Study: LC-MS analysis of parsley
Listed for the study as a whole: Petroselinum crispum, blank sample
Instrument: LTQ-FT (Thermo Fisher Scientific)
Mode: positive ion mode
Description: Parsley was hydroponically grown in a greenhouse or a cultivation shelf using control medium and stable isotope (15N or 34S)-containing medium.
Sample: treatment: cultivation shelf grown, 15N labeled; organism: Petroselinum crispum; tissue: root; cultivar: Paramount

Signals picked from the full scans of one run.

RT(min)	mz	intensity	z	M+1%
100.87	512.3374	1.1e5	1	26
100.87	614.2661	7.5e4	-	-
100.87	537.3328	5.0e4	1	46
100.87	502.5810	3.8e4	-	-
100.87	484.2959	3.4e4	-	-
100.87	1105.6598	2.7e4	-	-
100.87	411.2533	2.7e4	-	-
100.87	425.2637	2.6e4	-	-
100.87	394.8880	2.6e4	-	-
100.90	505.2354	1.1e5	1	24
100.90	552.8514	6.1e4	-	-
100.90	498.3217	4.6e4	1	37
100.90	591.3873	3.7e4	1	47
100.90	489.2614	3.5e4	1	47
100.90	570.4577	3.4e4	1	41
100.90	971.5095	3.1e4	1	63
100.95	607.4260	3.9e4	1	44
100.98	819.4757	9.2e4	1	58
100.98	461.3164	8.4e4	1	38
100.98	691.0732	7.5e4	-	-
100.98	475.3322	6.6e4	1	30
100.98	363.2319	6.0e4	1	30
100.98	959.6787	5.6e4	-	-
100.98	789.7962	4.6e4	-	-
100.98	1105.6927	3.7e4	-	-
100.98	847.0670	3.7e4	-	-
100.98	1382.0971	3.7e4	-	-
100.98	1125.8724	3.6e4	-	-
100.98	491.3269	3.2e4	-	-
101.01	614.2888	8.7e4	-	-
101.01	552.8618	7.4e4	-	-
101.01	962.2452	6.4e4	-	-
101.01	464.3524	5.8e4	-	-
101.01	502.6054	4.7e4	-	-
101.01	492.3477	3.5e4	1	34
101.01	394.9067	3.5e4	-	-
101.01	438.3280	3.1e4	-	-
101.01	425.2838	2.9e4	-	-
101.03	526.4317	4.0e4	-	-
101.03	531.3872	2.7e4	-	-
101.05	394.9127	2.8e4	-	-
101.11	672.5267	3.1e4	1	38
101.13	426.3005	5.7e4	1	40
101.13	502.5977	3.2e4	-	-
101.13	547.3610	3.1e4	-	-
101.16	454.3319	7.0e4	-	-
101.16	482.4054	2.8e4	-	-
101.16	394.9018	2.6e4	-	-
101.16	371.1014	2.5e4	-	-
101.20	592.5487	9.4e4	1	35
101.20	503.3524	9.0e4	1	33
101.23	485.3419	4.4e4	1	39
101.23	1058.7483	3.6e4	1	77
101.23	280.2635	2.6e4	-	-
101.26	614.2663	6.5e4	-	-
101.26	691.0460	5.6e4	-	-
101.26	552.8425	5.4e4	-	-
101.30	627.2388	3.0e4	-	-
101.30	637.4370	2.7e4	1	54
101.30	705.2094	2.5e4	1	61
101.36	614.2920	7.1e4	-	-
101.36	552.8667	5.8e4	-	-
101.40	447.2533	3.4e4	-	-
101.46	691.0414	4.9e4	-	-
101.46	719.4679	4.3e4	1	33
101.46	715.5380	3.5e4	-	-
101.46	403.2528	2.9e4	-	-
101.46	640.5698	2.7e4	1	66
101.50	644.5923	3.9e4	-	-
101.50	282.2792	2.7e4	-	-
101.53	1288.1768	4.8e4	-	-
101.59	336.3263	6.5e4	1	26
101.59	535.3424	5.3e4	1	23
101.63	547.3612	3.5e4	1	43
101.76	614.2813	6.0e4	-	-
101.76	389.2476	2.8e4	-	-
101.79	482.4055	3.2e4	-	-
101.83	762.3490	3.6e4	-	-
101.83	487.3612	2.7e4	1	29
101.90	614.2991	5.6e4	-	-
101.90	552.8702	4.9e4	-	-
101.90	633.4061	3.1e4	-	-
101.90	502.6101	3.0e4	-	-
101.90	394.9104	2.5e4	-	-
101.96	503.3524	3.5e4	1	35
101.99	811.4125	7.6e4	1	53
101.99	407.2582	4.4e4	-	-
101.99	789.8090	3.5e4	-	-
102.02	391.2633	8.1e4	1	31
102.02	1286.1718	8.0e4	-	-
102.02	552.8835	5.5e4	-	-
102.02	640.5697	2.8e4	-	-
102.09	680.4815	2.8e4	-	-
102.12	614.3271	6.5e4	-	-
102.12	552.8953	5.6e4	-	-
102.12	691.1139	5.5e4	-	-
102.12	502.6333	3.6e4	-	-
102.19	663.4548	3.4e4	-	-
102.22	614.3081	6.6e4	-	-
102.22	691.0893	5.7e4	-	-
102.22	552.8790	5.4e4	-	-
102.22	789.8169	3.4e4	-	-
102.22	765.4075	2.8e4	1	58
102.26	502.6197	3.4e4	-	-
102.33	643.5884	8.7e4	-	-
102.33	691.1103	5.8e4	-	-
102.33	502.6310	3.6e4	-	-
102.36	1382.1651	2.8e4	-	-
102.36	394.9238	2.5e4	-	-
102.40	614.3222	6.5e4	-	-
102.40	789.8396	3.4e4	-	-
102.43	614.3395	3.5e4	-	-
102.43	691.1256	3.5e4	-	-
102.43	552.9091	2.9e4	-	-
102.43	502.6368	2.6e4	-	-
102.50	708.5128	3.4e4	-	-
102.53	1287.1744	8.0e4	-	-
102.53	611.2445	5.8e4	1	40
102.53	502.6129	3.8e4	-	-
102.53	937.8639	2.8e4	-	-
102.57	735.5236	2.9e4	1	43
102.57	394.9264	2.7e4	-	-
102.57	409.2740	2.6e4	1	27
102.60	730.5693	2.8e4	1	36
102.64	691.0922	5.3e4	-	-
102.64	538.3896	5.0e4	1	30
102.64	352.3212	4.5e4	1	25
102.67	614.3289	3.3e4	-	-
102.67	614.3121	3.0e4	-	-
102.67	664.6072	3.0e4	1	44
102.67	719.4686	2.6e4	-	-
102.71	614.3049	6.7e4	-	-
102.71	552.8769	5.5e4	-	-
102.78	491.3161	3.9e4	1	35
102.78	502.6020	2.9e4	-	-
102.78	407.2582	2.7e4	-	-
102.81	552.8701	4.6e4	-	-
102.84	765.4069	9.1e4	1	43
102.84	614.2881	6.2e4	-	-
102.84	691.0777	5.1e4	-	-
102.84	552.8582	4.4e4	-	-
102.84	394.9058	2.9e4	-	-
102.84	496.3428	2.5e4	-	-
102.91	614.2722	4.6e4	-	-
102.95	494.3272	2.5e4	-	-
103.15	614.2960	4.6e4	-	-
103.17	454.3320	8.4e4	1	42
103.17	440.3163	3.1e4	-	-
103.20	587.4001	6.7e4	1	38
103.20	445.2716	5.8e4	1	28
103.20	681.4270	5.2e4	1	47
103.20	391.2633	4.3e4	-	-
103.20	552.8532	3.6e4	-	-
103.20	461.2457	3.2e4	1	29
103.20	496.3788	2.5e4	1	33
103.23	614.2770	5.3e4	-	-
103.23	425.2689	5.3e4	-	-
103.23	552.8475	4.4e4	-	-
103.23	789.7747	2.9e4	-	-
103.23	502.5905	2.6e4	-	-
103.26	501.3766	2.5e4	1	47
103.29	407.2582	5.4e4	1	27
103.29	452.3164	5.1e4	-	-
103.29	500.3374	4.8e4	1	40
103.29	438.3007	2.7e4	-	-
103.36	580.4004	9.6e4	1	38
103.36	614.2897	6.2e4	-	-
103.36	552.8639	5.5e4	-	-
103.36	520.3638	4.5e4	1	26
103.36	502.6045	3.4e4	-	-
103.36	577.4104	3.0e4	1	44
103.43	457.3504	4.3e4	1	36
103.46	594.4160	2.6e4	1	46
103.49	498.3584	3.9e4	1	30
103.49	608.4317	2.8e4	1	52
103.53	502.5978	3.1e4	-	-
103.53	421.2740	3.0e4	-	-
103.53	1382.0974	2.7e4	-	-
103.59	680.4815	2.8e4	-	-
103.59	394.9082	2.7e4	-	-
103.65	691.0893	5.4e4	-	-
103.68	614.3159	6.4e4	-	-
103.68	455.2797	6.0e4	1	34
103.68	552.8781	5.7e4	-	-
103.68	502.6220	3.3e4	-	-
103.68	789.8257	3.2e4	-	-
103.71	614.3053	6.2e4	-	-
103.71	502.6153	3.6e4	-	-
103.71	394.9141	2.8e4	-	-
103.74	552.8871	3.7e4	-	-
103.89	601.4220	5.6e4	-	-
103.95	459.3259	4.2e4	1	26
104.03	793.5665	3.8e4	1	53
104.06	823.5071	9.7e4	1	45
104.06	614.2886	6.9e4	-	-
104.06	802.5781	6.2e4	1	57
104.06	552.8637	6.0e4	-	-
104.06	502.6051	3.9e4	-	-
104.06	789.7933	3.4e4	-	-
104.08	527.3137	6.5e4	1	39
